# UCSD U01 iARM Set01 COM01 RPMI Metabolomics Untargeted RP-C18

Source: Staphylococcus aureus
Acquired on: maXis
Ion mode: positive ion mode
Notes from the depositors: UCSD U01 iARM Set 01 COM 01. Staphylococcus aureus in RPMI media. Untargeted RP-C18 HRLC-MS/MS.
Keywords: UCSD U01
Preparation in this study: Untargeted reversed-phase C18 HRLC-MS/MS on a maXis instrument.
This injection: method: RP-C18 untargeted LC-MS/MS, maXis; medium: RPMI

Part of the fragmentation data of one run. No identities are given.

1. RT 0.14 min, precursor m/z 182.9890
strong (>30%): 97.9739 113.9683 118.9472 131.9780
medium (5-30%): 55.9439 56.9500 90.9548 98.9750 115.9851 116.9768 128.9408 129.9844 136.9565 141.9628 159.9734
weak (<5%): 117.9862 154.9685

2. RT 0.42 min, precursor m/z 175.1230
strong (>30%): 70.0715
medium (5-30%): 116.0745 130.1027 175.1237

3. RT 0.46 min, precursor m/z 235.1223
strong (>30%): 110.0762 235.1221
medium (5-30%): 82.0591 83.0662 93.0503 121.0446 138.0707 146.0640 154.0774 162.1073 207.1277 217.1112
weak (<5%): 70.0714 166.0657

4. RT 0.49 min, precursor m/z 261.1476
strong (>30%): 84.0498 86.1022
medium (5-30%): 69.0773 70.0723 84.0868 102.0597 110.0762 129.1070 130.0542 130.0915 132.1062 136.0445 147.1171 148.0643 157.1375 244.1680
weak (<5%): 72.0861

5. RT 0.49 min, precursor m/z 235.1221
strong (>30%): 110.0761 235.1220
medium (5-30%): 70.0718 82.0577 146.0640 154.0792 162.1076 207.1272 217.1123
weak (<5%): 83.0655 84.0870 111.0797 121.0438 166.0652

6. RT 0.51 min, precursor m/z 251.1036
strong (>30%): 110.0769 195.1172
medium (5-30%): 83.0660 84.0497 84.0870 86.1010 98.0655 120.0718 120.0826 125.0749 132.1052 167.1217 178.1374 191.0804 194.1327 223.1551
weak (<5%): 93.0504 102.0577 185.1034

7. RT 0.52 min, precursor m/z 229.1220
strong (>30%): 70.0714 84.0496 86.1015
medium (5-30%): 69.0750 72.0866 84.0869 85.0451 110.0766 116.0725 125.0767 127.0925 129.1104 138.0954 141.1093 151.0954 181.0976 183.1169 184.1571

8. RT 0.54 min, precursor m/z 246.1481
strong (>30%): 70.0715 84.0505 86.1022 183.1160
medium (5-30%): 72.0881 84.0858 87.0601 87.1047 102.0603 110.0767 116.0390 118.0905 130.0560 130.0908 133.0658 138.0965 139.0559 147.0814 147.1177 181.0628 181.1003 182.1033

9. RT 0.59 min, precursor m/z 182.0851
strong (>30%): 91.0592 95.0542 110.0767 119.0546 123.0479 136.0798
medium (5-30%): 77.0464 83.0655 86.1035 93.0508 105.0504 107.0541 109.0705 111.0776 137.0839 147.0488
weak (<5%): 84.0859 92.0639 118.0649

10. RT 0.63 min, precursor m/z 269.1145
strong (>30%): 110.0759
medium (5-30%): 83.0669 84.0876 93.0500 111.0810 155.0459 156.0810 170.0463 176.0864
weak (<5%): 84.0493 166.0140 177.0900 269.1136

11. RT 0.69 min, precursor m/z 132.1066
strong (>30%): 86.1021
medium (5-30%): 69.0749 84.0510 84.0860

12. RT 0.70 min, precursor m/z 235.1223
strong (>30%): 110.0763 235.1222
medium (5-30%): 82.0588 83.0660 93.0504 146.0644 154.0774 162.1066 166.0651 207.1275 217.1120
weak (<5%): 70.0715 149.0757

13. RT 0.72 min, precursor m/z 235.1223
strong (>30%): 110.0763 235.1224
medium (5-30%): 70.0721 82.0588 83.0653 93.0505 146.0646 154.0781 162.1071 207.1273 217.1116
weak (<5%): 121.0438

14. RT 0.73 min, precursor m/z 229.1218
strong (>30%): 70.0717 72.0869 84.0508
medium (5-30%): 84.0871 86.1024 99.0979 102.0599 110.0758 118.0907 125.0759 129.1081 137.1125 138.0968 155.0822 183.1179 210.1351
weak (<5%): 98.0644 116.0752 127.0915 132.1071 156.0802 183.1530

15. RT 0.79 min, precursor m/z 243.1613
strong (>30%): 70.0720 83.0656 84.0502 84.0865 86.1021 130.0916 180.1177 181.1018
medium (5-30%): 69.0769 85.0904 101.0750 110.0773 112.0800 116.0774 129.1067 130.0550 147.1171 152.1138 166.0906 208.1106 209.0971 226.1243

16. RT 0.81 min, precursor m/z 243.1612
strong (>30%): 70.0715 83.0662 84.0503 84.0865 86.1024 130.0915 147.1170 181.1010
medium (5-30%): 85.0900 87.1061 101.0770 110.0782 129.1072 131.1237 166.0911 180.1177 208.1101 209.0965 226.1242
weak (<5%): 69.0770 152.1129

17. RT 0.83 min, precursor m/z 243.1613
strong (>30%): 70.0716 83.0661 84.0505 84.0866 86.1020 130.0910 147.1174 180.1171 181.1004
medium (5-30%): 69.0767 87.1055 101.0760 129.0715 129.1066 131.1231 152.1113 166.0902 182.1050 208.1109 209.0952 226.1215 226.1591

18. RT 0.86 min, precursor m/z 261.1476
strong (>30%): 86.1022
medium (5-30%): 69.0766 84.0503 102.0603 130.0544 148.0647
weak (<5%): 87.1055

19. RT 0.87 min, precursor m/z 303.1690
strong (>30%): 86.1022 133.0653 143.1223
medium (5-30%): 87.0615 87.1060 110.0763 144.1246 156.1064 173.1322 201.1276
weak (<5%): 74.0299 88.0452 116.0387 141.1067

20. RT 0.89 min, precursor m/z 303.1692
strong (>30%): 86.1022 133.0656 143.1225 201.1274
medium (5-30%): 84.0860 87.0608 110.0764 141.1077 144.1261 156.1068 173.1328
weak (<5%): 87.1059 88.0436 116.0401 129.1074 171.1160 184.1016

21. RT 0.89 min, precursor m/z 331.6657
strong (>30%): 84.0506 84.0865 127.0917 129.1067 130.0914 138.0597 147.1171 155.0863 244.1689 309.1583
medium (5-30%): 70.0719 86.1023 102.0605 110.0659 120.0856 166.0902 173.0961 198.1284 226.1598 245.1723 315.2057 325.1907

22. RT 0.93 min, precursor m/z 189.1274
strong (>30%): 84.0867 86.1028
medium (5-30%): 70.0722 84.0505 87.1065 116.0776 118.0740 139.0918
weak (<5%): 157.1029

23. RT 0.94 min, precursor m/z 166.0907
strong (>30%): 103.0595 120.0858
medium (5-30%): 91.0600 93.0755 105.0501
weak (<5%): 77.0451 79.0603 95.0549 121.0891

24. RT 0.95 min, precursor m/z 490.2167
strong (>30%): 171.0808 182.0490 203.1064 217.0857 229.1584
medium (5-30%): 70.0716 86.1024 129.0707 133.0655 141.1064 183.1527 189.0911 199.0755 204.1096 218.0883 229.1254 230.1607 245.0806 246.0470 263.0733 274.1434 288.1225

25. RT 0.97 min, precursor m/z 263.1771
strong (>30%): 70.0717 86.1023 130.0912 147.1177 157.1383 244.1695
medium (5-30%): 84.0503 84.0868 87.1053 98.0656 110.0763 126.0597 129.1074 226.1592 245.1731
weak (<5%): 158.1410 209.1322

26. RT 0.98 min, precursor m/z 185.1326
strong (>30%): 110.0765
medium (5-30%): 83.0665 86.1022 93.0503 111.0790
weak (<5%): 70.0713

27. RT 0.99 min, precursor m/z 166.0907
strong (>30%): 103.0596 120.0858
medium (5-30%): 91.0601 93.0756 105.0501
weak (<5%): 77.0450 79.0605

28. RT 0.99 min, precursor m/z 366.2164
strong (>30%): 110.0765 166.0656 234.1277 251.1539
medium (5-30%): 86.1023 111.0789 138.0708 156.0813 178.1382 190.1381 223.1593 235.1234 253.1333
weak (<5%): 116.0757 167.0685 252.1569

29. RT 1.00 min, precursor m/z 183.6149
strong (>30%): 110.0764
medium (5-30%): 83.0663 86.1023 93.0504
weak (<5%): 111.0787

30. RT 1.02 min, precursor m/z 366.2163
strong (>30%): 110.0764 166.0656
medium (5-30%): 86.1023 111.0792 138.0706 156.0815 178.1382 190.1378 223.1591 234.1272 235.1234 251.1540 253.1330
weak (<5%): 167.0680
